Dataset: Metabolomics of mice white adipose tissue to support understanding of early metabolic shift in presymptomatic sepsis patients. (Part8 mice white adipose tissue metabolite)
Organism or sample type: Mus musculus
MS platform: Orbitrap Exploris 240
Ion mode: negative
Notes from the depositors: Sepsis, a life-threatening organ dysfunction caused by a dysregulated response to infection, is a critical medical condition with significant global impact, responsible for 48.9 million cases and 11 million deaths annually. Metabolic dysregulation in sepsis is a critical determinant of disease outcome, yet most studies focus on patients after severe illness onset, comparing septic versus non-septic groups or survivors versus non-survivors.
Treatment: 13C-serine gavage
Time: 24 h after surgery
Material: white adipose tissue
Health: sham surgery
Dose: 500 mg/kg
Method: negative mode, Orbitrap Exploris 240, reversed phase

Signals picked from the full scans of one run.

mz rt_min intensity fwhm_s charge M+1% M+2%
213.873 4.15 1.1e5 20 - - -
123.878 4.15 1.0e5 13 - - -
242.887 4.15 9.9e4 12 - - -
144.923 4.15 9.5e4 10 - - -
275.919 4.15 9.1e4 20 - - -
148.879 4.15 9.0e4 27 - - -
165.844 4.15 8.8e4 10 - - -
85.947 4.15 8.2e4 10 - - -
265.890 4.15 8.2e4 21 - - -
143.884 4.15 8.0e4 12 - - -
119.908 4.15 7.1e4 4 - - -
141.912 4.15 6.7e4 143 1 19 38
122.894 4.15 5.5e4 136 - - -
155.910 4.15 4.6e4 21 - - -
171.879 4.15 4.4e4 12 - - -
295.882 4.15 4.0e4 12 - - -
227.901 4.15 3.7e4 20 - - -
267.887 4.15 3.6e4 7 - - -
115.921 4.15 3.3e4 7 - - -
232.859 4.15 3.2e4 10 - - -
342.825 4.15 3.1e4 12 - - -
224.921 4.15 3.1e4 11 - - -
309.856 4.17 4.2e4 14 - - -
179.936 4.18 1.5e5 135 - - -
117.936 4.18 4.1e4 108 - - -
512.794 4.18 3.9e4 14 - - -
158.893 4.18 3.4e4 28 - - -
181.907 4.18 3.1e4 10 - - -
275.010 4.19 1.8e5 5 - - -
101.941 4.19 1.8e5 118 - - -
223.902 4.19 1.6e5 21 - - -
143.935 4.19 1.6e5 110 - - -
238.875 4.19 1.5e5 20 - - -
133.907 4.19 1.5e5 7 - - -
293.885 4.19 1.4e5 20 - - -
465.787 4.19 1.3e5 14 - - -
303.914 4.19 1.2e5 21 - - -
248.904 4.19 1.2e5 21 - - -
656.715 4.19 1.1e5 10 1 33 -
91.912 4.19 1.1e5 22 - - -
252.916 4.19 9.9e4 20 - - -
352.853 4.19 7.3e4 12 - - -
156.895 4.19 5.2e4 21 - - -
159.894 4.19 5.1e4 19 - - -
596.882 4.19 4.6e4 4 - - -
342.997 4.19 4.4e4 4 - - -
264.981 4.19 4.1e4 4 - - -
161.926 4.19 3.8e4 13 - - -
315.864 4.19 3.4e4 12 - - -
93.909 4.19 3.1e4 13 - - -
162.893 4.20 8.7e4 28 - - -
102.934 4.20 7.4e4 70 - - -
276.018 4.20 6.9e4 6 - - -
161.894 4.20 4.2e4 15 - - -
164.895 4.20 3.8e4 27 - - -
511.793 4.21 1.5e5 14 - - -
190.888 4.21 4.2e4 17 - - -
611.718 4.21 4.0e4 11 1 36 45
263.866 4.21 3.9e4 32 - - -
157.872 4.22 1.4e5 6 - - -
326.830 4.22 8.3e4 7 - - -
98.907 4.22 3.9e4 5 - - -
210.884 4.22 3.7e4 6 - - -
159.869 4.22 3.7e4 6 - - -
212.882 4.22 3.6e4 6 - - -
654.720 4.22 3.3e4 10 - - -
307.856 4.24 1.9e5 88 - - -
453.786 4.24 7.4e4 11 1 22 53
498.785 4.24 6.4e4 11 - - -
160.893 4.24 5.7e4 27 - - -
248.887 4.24 4.0e4 6 - - -
461.795 4.24 3.7e4 11 1 39 -
455.758 4.24 3.1e4 13 - - -
146.935 4.25 4.6e4 96 - - -
257.914 4.27 1.0e5 34 - - -
234.956 4.28 8.7e4 3 - - -
279.954 4.28 8.4e4 3 - - -
380.886 4.28 6.7e4 4 - - -
325.959 4.28 4.5e4 3 - - -
397.889 4.28 4.2e4 3 - - -
426.892 4.28 3.9e4 3 - - -
302.943 4.28 3.6e4 3 - - -
274.974 4.28 3.2e4 3 - - -
232.930 4.31 1.4e5 8 - - -
234.927 4.31 8.6e4 6 - - -
117.019 4.31 4.8e4 4 - - -
656.715 4.34 7.2e4 7 - - -
498.785 4.35 4.5e4 16 - - -
500.785 4.37 3.3e4 6 - - -
116.928 4.38 1.8e5 9 - - -
209.834 4.38 1.7e5 7 - - -
137.036 4.38 8.6e4 3 - - -
228.846 4.38 8.3e4 7 - - -
195.811 4.38 7.8e4 12 - - -
283.856 4.38 7.7e4 8 - - -
285.853 4.38 5.4e4 7 - - -
240.872 4.38 4.9e4 22 - - -
199.805 4.38 4.7e4 11 - - -
253.965 4.38 4.3e4 10 - - -
192.981 4.39 1.0e5 3 - - -
